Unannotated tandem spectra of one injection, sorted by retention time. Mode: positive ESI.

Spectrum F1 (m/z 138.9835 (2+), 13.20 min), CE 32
strong (>30%): 144.171 88.953 50.450

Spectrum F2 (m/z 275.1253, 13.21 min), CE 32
strong (>30%): 84.960 57.070 220.883 206.886
medium (5-30%): 246.853 102.949 229.071 222.885 219.098

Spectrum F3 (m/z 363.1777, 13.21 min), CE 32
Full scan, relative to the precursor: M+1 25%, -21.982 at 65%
strong (>30%): 363.174
medium (5-30%): 331.148 303.152
weak (<5%): 50.059 76.937

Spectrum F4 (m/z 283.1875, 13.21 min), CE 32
strong (>30%): 251.172 251.055 84.960 269.069 223.025 174.102 206.092 241.038 66.007
medium (5-30%): 265.178 237.959 80.948 220.859 87.928

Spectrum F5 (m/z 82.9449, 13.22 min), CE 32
strong (>30%): 55.055 56.050

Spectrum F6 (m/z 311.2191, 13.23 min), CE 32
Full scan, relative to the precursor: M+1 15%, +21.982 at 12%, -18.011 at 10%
strong (>30%): 311.220
medium (5-30%): 296.919 208.883 251.098
weak (<5%): 84.959 80.948 91.056 293.211 220.885 190.873 206.868 146.977 218.870 284.878 176.986 264.880 225.039 236.883 96.937 72.937 84.938

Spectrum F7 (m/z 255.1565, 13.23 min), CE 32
strong (>30%): 84.960 222.994 213.010 208.978 241.006
medium (5-30%): 226.984 194.999 164.988 139.074 240.939 183.001 227.097 196.920 196.957 190.970 146.979 80.948 176.990 231.021 186.933 203.937 168.927 245.108 198.930 98.984 226.942 225.045 102.971 214.930 183.911 241.951 150.973
weak (<5%): 211.029 95.086 210.931 157.799

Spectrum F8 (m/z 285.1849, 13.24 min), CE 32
strong (>30%): 267.173 215.106 84.960 197.097
medium (5-30%): 225.127 256.880 238.872 243.140 173.060 80.948 258.875 174.796

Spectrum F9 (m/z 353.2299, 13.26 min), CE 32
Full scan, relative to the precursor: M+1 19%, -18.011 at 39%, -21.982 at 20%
strong (>30%): 353.230
weak (<5%): 353.013 352.982 353.434

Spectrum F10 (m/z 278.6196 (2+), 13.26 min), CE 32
strong (>30%): 215.057 158.995 177.006 174.991
medium (5-30%): 250.081 251.077 173.011 233.108 265.095 145.016 203.021 185.012 189.006 264.098 215.097 131.000 187.026 232.072 191.021 57.070 71.086 170.995 149.024 143.000 156.981 249.078 141.128 116.985 246.087 232.149
weak (<5%): 142.940 81.070 231.059 167.038 197.087 233.067

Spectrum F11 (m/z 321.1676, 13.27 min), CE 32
strong (>30%): 233.106 289.114 215.096 222.882 306.946 80.948 206.888
medium (5-30%): 257.757

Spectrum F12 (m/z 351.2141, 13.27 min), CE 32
strong (>30%): 351.214 322.955
medium (5-30%): 202.872 218.869 220.883 304.944 274.980 272.984 139.016 201.865 219.875
weak (<5%): 336.931 258.862 234.899 263.872 163.006 185.037 74.994

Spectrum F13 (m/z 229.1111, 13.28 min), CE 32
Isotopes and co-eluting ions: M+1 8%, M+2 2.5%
strong (>30%): 215.096
medium (5-30%): 197.085 56.965 176.153
weak (<5%): 71.952 182.940 196.956 84.960

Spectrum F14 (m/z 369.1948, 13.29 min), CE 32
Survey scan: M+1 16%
strong (>30%): 369.194
weak (<5%): 239.095 241.072 351.182 257.108 259.083 221.084 229.074 333.175 255.090 223.062 243.090 211.065 237.080 225.081 199.064 355.205 187.064

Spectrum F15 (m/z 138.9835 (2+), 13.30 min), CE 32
strong (>30%): 100.954 146.909 144.409 54.367

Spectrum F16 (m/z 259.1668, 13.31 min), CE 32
strong (>30%): 212.946 245.049 84.960 203.939 168.924 213.960 230.957 218.868 215.040
medium (5-30%): 185.929 231.970 186.937 241.196 139.073 244.930 219.880 127.050 212.875 81.069 194.933 227.976 227.053 105.069 80.948 171.116 199.064 245.098 133.100 185.031 100.949

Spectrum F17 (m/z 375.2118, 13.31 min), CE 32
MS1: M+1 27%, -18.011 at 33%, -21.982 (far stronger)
strong (>30%): 375.212
medium (5-30%): 355.208
weak (<5%): 339.190 248.915 261.107 285.099 125.145 57.975 176.944

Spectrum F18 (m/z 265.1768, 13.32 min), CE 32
strong (>30%): 223.133
medium (5-30%): 153.055 167.070 209.117 135.044
weak (<5%): 227.950 220.994

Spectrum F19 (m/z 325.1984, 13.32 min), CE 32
strong (>30%): 325.200 281.107 220.884 296.957 202.873 218.868 308.973
medium (5-30%): 290.964 314.963 80.948 278.941 201.865 263.099 84.938 209.082 219.877 203.881 299.118 272.950 227.099 193.824

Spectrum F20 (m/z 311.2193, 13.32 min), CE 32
strong (>30%): 311.220
medium (5-30%): 279.212
weak (<5%): 297.137 208.884 296.912 146.974 80.947 84.959 284.882 143.001 218.867 293.210 73.046 206.871 278.212 72.938

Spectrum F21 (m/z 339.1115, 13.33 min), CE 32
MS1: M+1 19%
strong (>30%): 281.106
medium (5-30%): 263.095 209.086 299.116 325.094 227.095 295.124 237.117
weak (<5%): 56.965 191.075 255.128

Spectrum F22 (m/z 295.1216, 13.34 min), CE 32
strong (>30%): 281.106
medium (5-30%): 263.096 277.216 209.084 227.096 237.115 56.965 165.129
weak (<5%): 236.877 81.070 208.882 191.074 250.894 67.054 151.113 99.081 95.086 93.071 107.086 266.827 109.102 71.086 113.097

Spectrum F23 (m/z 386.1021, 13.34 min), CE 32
strong (>30%): 282.110 250.064 280.055 80.948 281.107 326.099 253.051
medium (5-30%): 225.893 153.921

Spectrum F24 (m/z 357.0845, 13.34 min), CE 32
strong (>30%): 281.116 182.995 203.023 86.097 263.095
medium (5-30%): 218.866 308.975 202.874 290.959 220.884

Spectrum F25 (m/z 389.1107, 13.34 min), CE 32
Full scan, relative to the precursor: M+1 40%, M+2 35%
strong (>30%): 281.068 299.075 271.100 172.990 211.003 203.021

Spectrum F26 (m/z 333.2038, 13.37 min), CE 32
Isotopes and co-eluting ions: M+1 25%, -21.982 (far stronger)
strong (>30%): 218.868 98.984 135.116 84.960 202.875 319.138 301.127
medium (5-30%): 145.017 110.121 200.199 217.059 247.017

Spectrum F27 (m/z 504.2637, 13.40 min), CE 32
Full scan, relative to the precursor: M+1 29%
strong (>30%): 504.264
medium (5-30%): 486.252
weak (<5%): 468.240 56.031 450.229 424.255 442.268 80.947

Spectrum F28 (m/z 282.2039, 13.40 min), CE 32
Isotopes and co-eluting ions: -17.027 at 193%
strong (>30%): 250.178
medium (5-30%): 84.960 134.097

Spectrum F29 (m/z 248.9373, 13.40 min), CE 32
strong (>30%): 249.182

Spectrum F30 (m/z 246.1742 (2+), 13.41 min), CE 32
strong (>30%): 183.912 217.954 175.064 199.944 213.959
medium (5-30%): 135.117 157.055 201.923 231.968 257.142 203.939 56.965 107.086 219.029 185.929 233.043 95.086 283.162 157.085 93.070 165.901 168.926 121.101 55.935 265.148
weak (<5%): 219.871 201.017 193.074 109.102 84.960 221.881 167.918 57.070 72.938 214.917 153.126

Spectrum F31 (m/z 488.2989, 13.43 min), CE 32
strong (>30%): 488.294
medium (5-30%): 80.948 94.289 72.164

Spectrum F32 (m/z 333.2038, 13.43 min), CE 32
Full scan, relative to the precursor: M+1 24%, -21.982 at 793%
strong (>30%): 218.869 301.125 319.134 135.117 84.960 220.884 80.948 74.955 69.070 95.086
medium (5-30%): 67.922

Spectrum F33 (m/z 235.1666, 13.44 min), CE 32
strong (>30%): 206.927 189.043 140.896 207.053 84.960 179.106 158.904 100.991 104.948 203.051 163.028 145.018 176.918 57.070
medium (5-30%): 224.940 189.163 106.964 71.929 188.917

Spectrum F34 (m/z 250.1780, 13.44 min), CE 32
strong (>30%): 98.984 173.012 203.898 80.948 161.010 141.066 76.004

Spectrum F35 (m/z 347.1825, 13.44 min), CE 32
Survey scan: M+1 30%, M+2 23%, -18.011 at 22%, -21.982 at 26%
strong (>30%): 347.182
medium (5-30%): 291.120 229.180 273.108 192.979
weak (<5%): 315.198 233.069 80.948 164.983 189.040 251.078

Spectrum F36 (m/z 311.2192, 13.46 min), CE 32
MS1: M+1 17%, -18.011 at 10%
strong (>30%): 311.220
weak (<5%): 161.133 84.960 265.054 263.041 296.913 80.948 208.885 221.064 225.042 206.866 297.143 176.986

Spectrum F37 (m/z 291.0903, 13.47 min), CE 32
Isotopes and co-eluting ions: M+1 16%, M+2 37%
strong (>30%): 291.090 281.106 56.965
medium (5-30%): 72.960 84.960 233.086 71.952 115.007 263.097 251.096
weak (<5%): 218.868 231.073 215.077 249.080 247.064 213.059 229.053 204.011 217.094 245.088 177.023

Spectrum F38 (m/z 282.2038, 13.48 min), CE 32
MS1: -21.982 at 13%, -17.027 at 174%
strong (>30%): 250.177
medium (5-30%): 250.231 84.960
weak (<5%): 211.139

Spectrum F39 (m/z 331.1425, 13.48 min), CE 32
strong (>30%): 161.132 98.984 299.035 331.145 269.268
medium (5-30%): 241.217 176.991 84.960 299.109 309.086

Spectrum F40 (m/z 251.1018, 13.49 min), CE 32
strong (>30%): 251.103 219.068
medium (5-30%): 195.032 223.075 217.053 193.016 167.086 98.985 182.996 215.037 195.080 243.045 116.985 173.011
weak (<5%): 194.995 131.001 233.052 245.059 206.982 197.011 214.985 95.086 207.032 178.078 161.011 225.976 219.021 167.001 140.984 155.000 237.078 99.081 179.086 188.969 81.070 209.118

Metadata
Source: Homo sapiens
Acquired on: Thermo Q Exactive HF-X Orbitrap
Run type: standard
Material: NIST SRM 1950 blood plasma
Run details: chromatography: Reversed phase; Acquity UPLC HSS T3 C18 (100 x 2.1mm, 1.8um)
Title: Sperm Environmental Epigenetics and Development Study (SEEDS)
